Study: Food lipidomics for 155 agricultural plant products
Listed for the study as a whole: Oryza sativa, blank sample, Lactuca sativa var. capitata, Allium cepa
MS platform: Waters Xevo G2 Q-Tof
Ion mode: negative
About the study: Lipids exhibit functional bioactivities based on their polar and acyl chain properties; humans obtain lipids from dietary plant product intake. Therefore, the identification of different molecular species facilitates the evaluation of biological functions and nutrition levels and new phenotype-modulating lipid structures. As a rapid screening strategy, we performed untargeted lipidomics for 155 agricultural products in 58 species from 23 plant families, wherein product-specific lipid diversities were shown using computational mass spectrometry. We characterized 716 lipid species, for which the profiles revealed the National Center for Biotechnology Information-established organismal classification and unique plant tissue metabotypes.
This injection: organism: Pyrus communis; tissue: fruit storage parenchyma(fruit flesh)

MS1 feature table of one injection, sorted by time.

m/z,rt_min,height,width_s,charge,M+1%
221.845,1.89,4.2e2,2,-,-
210.947,1.90,4.5e2,2,-,-
200.861,1.90,1.9e2,2,-,-
146.940,1.90,1.4e2,4,-,-
299.205,1.90,1.4e2,3,-,-
199.800,1.91,2.4e2,2,-,-
107.024,1.91,1.9e2,3,-,-
122.034,1.91,1.7e2,2,-,-
142.883,1.91,2.7e2,2,-,-
223.900,1.91,1.2e2,2,-,-
452.279,1.93,1.3e2,3,-,-
255.822,1.93,4.5e2,1,-,-
101.932,1.93,2.6e2,3,-,-
691.432,1.94,3.2e2,2,-,-
134.040,1.94,1.9e2,3,-,-
297.872,1.94,2.2e2,3,-,-
261.898,1.94,1.9e2,1,-,-
177.911,1.94,2.0e2,3,-,-
341.909,1.94,1.8e2,1,-,-
144.883,1.95,2.4e2,5,-,-
130.042,1.95,1.6e2,3,-,-
116.026,1.96,1.4e2,6,-,-
119.021,1.96,1.5e2,2,-,-
115.008,1.96,3.1e2,4,-,-
121.035,1.96,3.1e2,2,-,-
223.836,1.97,2.4e2,2,-,-
199.805,1.97,2.5e2,4,-,-
279.858,1.98,1.7e2,2,-,-
118.924,1.98,3.1e2,1,-,-
160.845,1.98,1.4e2,2,-,-
263.893,1.98,1.2e2,1,-,-
322.712,1.99,4.2e2,4,-,-
162.839,1.99,1.8e2,1,-,-
107.024,1.99,1.4e2,3,-,-
144.880,2.00,2.6e2,2,-,-
134.037,2.00,1.9e2,2,-,-
158.977,2.01,3.6e2,3,-,-
255.820,2.01,3.3e2,2,-,-
106.044,2.01,1.2e2,4,-,-
221.845,2.01,4.4e2,4,-,-
199.801,2.02,3.0e2,1,-,-
200.859,2.02,1.6e2,2,-,-
142.887,2.02,1.4e2,2,-,-
206.970,2.02,1.2e2,2,-,-
322.719,2.02,4.3e2,7,-,-
215.937,2.02,1.3e2,2,-,-
255.825,2.04,2.9e2,2,-,-
324.710,2.04,1.8e2,3,-,-
115.001,2.04,4.9e2,2,-,-
221.903,2.04,4.2e2,3,-,-
691.455,2.04,3.1e2,3,-,-
134.894,2.04,1.4e2,5,-,-
322.713,2.06,4.6e2,7,-,-
118.926,2.06,1.4e2,2,-,-
221.899,2.07,2.6e2,2,-,-
134.036,2.07,1.8e2,3,-,-
144.056,2.07,1.4e2,4,-,-
199.807,2.07,3.2e2,2,-,-
200.855,2.07,2.0e2,3,-,-
116.024,2.07,1.2e2,3,-,-
177.914,2.08,1.7e2,2,-,-
178.976,2.08,1.3e2,2,-,-
695.464,2.08,1.7e2,2,-,-
102.933,2.08,1.4e2,2,-,-
121.040,2.09,1.5e2,4,-,-
223.906,2.09,1.2e2,2,-,-
331.945,2.09,2.1e2,3,-,-
134.892,2.09,2.1e2,2,-,-
115.008,2.09,1.5e2,2,-,-
693.450,2.09,1.1e2,4,-,-
255.822,2.10,1.9e2,2,-,-
691.447,2.10,3.6e2,1,-,-
162.839,2.10,1.8e2,3,-,-
669.456,2.11,2.9e2,3,-,-
671.460,2.11,1.5e2,1,-,-
693.450,2.11,1.1e2,4,-,-
691.433,2.12,2.5e2,1,-,-
191.022,2.12,1.2e2,4,-,-
107.025,2.13,1.3e2,3,-,-
146.036,2.13,1.2e2,2,-,-
692.429,2.13,1.7e2,2,-,-
123.058,2.13,1.4e2,4,-,-
106.043,2.13,1.3e2,3,-,-
320.714,2.14,4.2e2,3,-,-
199.806,2.14,2.7e2,1,-,-
177.913,2.14,2.0e2,1,-,-
182.833,2.14,1.6e2,2,-,-
136.052,2.14,1.6e2,5,-,-
261.894,2.14,1.3e2,4,-,-
191.017,2.15,3.2e2,3,-,-
99.920,2.15,2.1e2,2,-,-
322.721,2.15,2.1e2,5,-,-
698.381,2.16,4.9e2,3,-,-
118.924,2.16,2.7e2,4,-,-
601.340,2.16,2.3e2,5,-,-
678.367,2.18,2.0e2,4,-,-
1175.754,2.18,1.5e2,3,-,-
107.021,2.18,1.2e2,6,-,-
115.004,2.19,4.3e2,9,-,-
602.333,2.19,3.4e2,4,-,-
